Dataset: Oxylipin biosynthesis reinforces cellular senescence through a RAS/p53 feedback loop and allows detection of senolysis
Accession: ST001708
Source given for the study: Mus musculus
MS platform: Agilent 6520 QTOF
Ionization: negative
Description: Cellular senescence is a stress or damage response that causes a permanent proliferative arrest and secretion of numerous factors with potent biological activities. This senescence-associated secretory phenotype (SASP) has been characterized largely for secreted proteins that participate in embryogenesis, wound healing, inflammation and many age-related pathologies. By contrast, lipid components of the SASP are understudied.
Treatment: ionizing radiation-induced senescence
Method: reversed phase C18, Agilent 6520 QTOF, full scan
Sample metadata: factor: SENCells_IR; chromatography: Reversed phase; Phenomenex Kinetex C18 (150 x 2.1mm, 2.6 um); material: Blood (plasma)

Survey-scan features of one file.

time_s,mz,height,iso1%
1885,293.174,2.1e3,-
1885,841.585,1.1e3,-
1885,331.148,1.1e3,-
1885,710.320,9.8e2,-
1885,993.759,9.4e2,-
1886,85.065,1.9e3,-
1886,325.235,1.9e3,-
1886,1122.009,1.1e3,-
1886,726.535,9.7e2,-
1887,110.986,1.9e3,-
1887,753.559,1.4e3,-
1887,151.110,1.1e3,-
1888,908.544,1.6e3,-
1888,828.524,1.6e3,-
1888,807.605,1.3e3,-
1888,707.566,1.2e3,-
1888,875.699,1.1e3,-
1888,1025.163,1.1e3,-
1888,243.137,1.1e3,-
1888,893.704,1.1e3,-
1888,949.745,1.0e3,-
1888,770.560,9.0e2,-
1888,833.649,8.6e2,-
1888,1027.163,8.6e2,-
1889,185.080,1.2e3,-
1889,395.354,1.1e3,-
1890,139.108,1.6e3,-
1890,775.553,1.5e3,-
1890,677.590,1.3e3,-
1890,995.077,1.2e3,-
1890,479.422,1.1e3,-
1890,775.025,9.4e2,-
1891,321.174,1.8e3,-
1891,1065.268,1.6e3,-
1891,771.647,1.4e3,-
1891,288.996,1.4e3,-
1891,661.604,1.3e3,-
1891,625.438,1.0e3,-
1891,801.617,8.3e2,-
1892,169.084,2.0e3,-
1892,211.135,1.4e3,-
1893,549.522,1.6e3,-
1893,190.944,1.5e3,-
1893,167.141,9.2e2,-
1893,715.057,8.3e2,-
1894,749.527,1.5e3,-
1894,297.047,1.2e3,-
1894,849.661,1.2e3,-
1894,662.611,8.3e2,-
1895,831.603,1.8e3,-
1895,864.575,1.3e3,-
1895,209.113,1.0e3,-
1895,663.586,9.8e2,-
1896,381.366,2.3e3,-
1896,328.237,1.8e3,-
1896,133.051,1.1e3,-
1896,131.035,9.7e2,-
1897,498.916,1.7e3,-
1897,586.329,1.6e3,-
1897,807.629,1.4e3,-
1897,854.574,1.3e3,-
1897,231.125,1.2e3,-
1897,509.410,1.1e3,-
1897,465.448,9.7e2,-
1897,802.586,9.2e2,-
1898,137.095,1.3e3,-
1898,713.603,1.3e3,-
1898,114.065,8.1e2,-
1898,861.747,7.6e2,-
1899,715.514,2.3e3,-
1899,181.120,1.3e3,-
1899,165.125,1.2e3,-
1899,135.081,1.0e3,-
1900,688.504,2.1e3,-
1900,593.508,1.6e3,-
1900,418.325,1.5e3,-
1900,221.104,1.4e3,-
1900,679.570,1.2e3,-
1901,832.564,1.2e3,-
1902,139.109,2.0e3,-
1902,157.051,1.3e3,-
1902,647.589,1.1e3,-
1902,282.251,9.2e2,-
1902,149.096,8.0e2,-
1903,793.574,2.2e3,-
1903,869.614,1.8e3,-
1903,587.312,1.4e3,-
1903,240.061,1.4e3,-
1903,783.527,1.2e3,-
1903,891.737,1.1e3,-
1903,837.604,1.0e3,-
1903,935.731,1.0e3,-
1903,1023.768,8.2e2,-
1904,143.069,1.7e3,-
1904,549.518,1.6e3,-
1904,153.055,1.1e3,-
1904,197.113,9.7e2,-
1904,173.046,9.3e2,-
1904,353.333,8.4e2,-
1904,187.061,8.3e2,-
1904,877.734,8.3e2,-
1905,224.029,1.9e3,-
1905,211.130,1.7e3,-
1905,171.066,1.5e3,-
1905,563.513,1.4e3,-
1905,101.022,9.0e2,-
1905,225.184,8.4e2,-
1906,739.540,1.5e3,-
1906,661.609,1.3e3,-
1906,835.628,9.7e2,-
1906,285.269,9.3e2,-
1907,661.597,1.5e3,-
1907,771.651,1.4e3,-
1907,693.581,1.0e3,-
1907,183.066,9.9e2,-
1907,801.606,8.9e2,-
1907,539.507,8.6e2,-
1908,185.080,1.3e3,-
1908,787.539,1.3e3,-
1908,773.021,1.2e3,-
1908,89.031,1.2e3,-
1908,184.178,1.2e3,-
1908,151.075,1.1e3,-
1908,123.045,1.0e3,-
1909,832.527,2.1e3,-
1909,869.607,1.8e3,-
1909,720.359,1.7e3,-
1909,840.572,1.7e3,-
1909,723.533,1.3e3,-
1909,753.552,1.3e3,-
1909,748.388,1.1e3,-
1909,595.475,1.1e3,-
1909,921.725,1.1e3,-
1909,796.418,1.0e3,-
1909,1023.756,9.7e2,-
1909,194.990,9.6e2,-
1910,257.168,2.2e3,-
1910,111.077,1.5e3,-
1910,807.629,9.1e2,-
1911,713.512,1.6e3,-
1911,492.327,1.5e3,-
1911,673.482,1.0e3,-
1911,1122.010,9.6e2,-
1911,135.045,9.2e2,-
1911,991.790,8.1e2,-
1911,645.559,7.6e2,-
1912,679.580,1.3e3,-
1912,841.970,1.0e3,-
1912,770.861,1.0e3,-
1912,709.945,9.4e2,-
1913,832.553,1.3e3,-
1913,533.394,1.2e3,-
1913,432.340,1.0e3,-
1914,297.239,1.6e3,-
1914,301.215,1.4e3,-
1914,109.030,1.0e3,-
1914,181.155,1.0e3,-
1914,696.492,8.4e2,-
1914,662.607,8.0e2,-
1914,147.069,7.6e2,-
1915,825.623,2.1e3,-
1915,765.544,2.1e3,-
1915,853.621,1.9e3,-
1915,827.597,1.7e3,-
1915,936.579,1.6e3,-
1915,1027.163,9.5e2,-
1915,661.481,9.5e2,-
1915,187.061,9.4e2,-
1915,696.411,8.9e2,-
1916,776.438,2.0e3,-
1916,621.529,7.9e2,-
1916,523.406,7.6e2,-
1917,131.070,1.9e3,-
1917,549.523,1.9e3,-
1917,167.071,1.6e3,-
1917,179.106,1.5e3,-
1917,151.110,1.3e3,-
1917,732.552,1.1e3,-
1917,185.961,9.4e2,-
1917,509.429,8.9e2,-
1917,793.686,8.1e2,-
1918,812.541,1.9e3,-
1918,866.591,1.5e3,-
1918,297.048,1.4e3,-
1918,607.520,1.3e3,-
1919,691.595,1.1e3,-
1919,906.648,9.0e2,-
1920,171.098,2.1e3,-
1920,716.527,2.1e3,-
1920,84.011,1.9e3,-
1920,157.051,1.7e3,-
1920,129.087,1.6e3,-
1920,677.595,1.3e3,-
1921,779.576,1.6e3,-
1921,748.387,1.3e3,-
1921,1055.908,1.3e3,-
1921,221.104,1.2e3,-
1921,573.469,9.3e2,-
1921,1025.163,9.1e2,-
1921,991.780,8.1e2,-
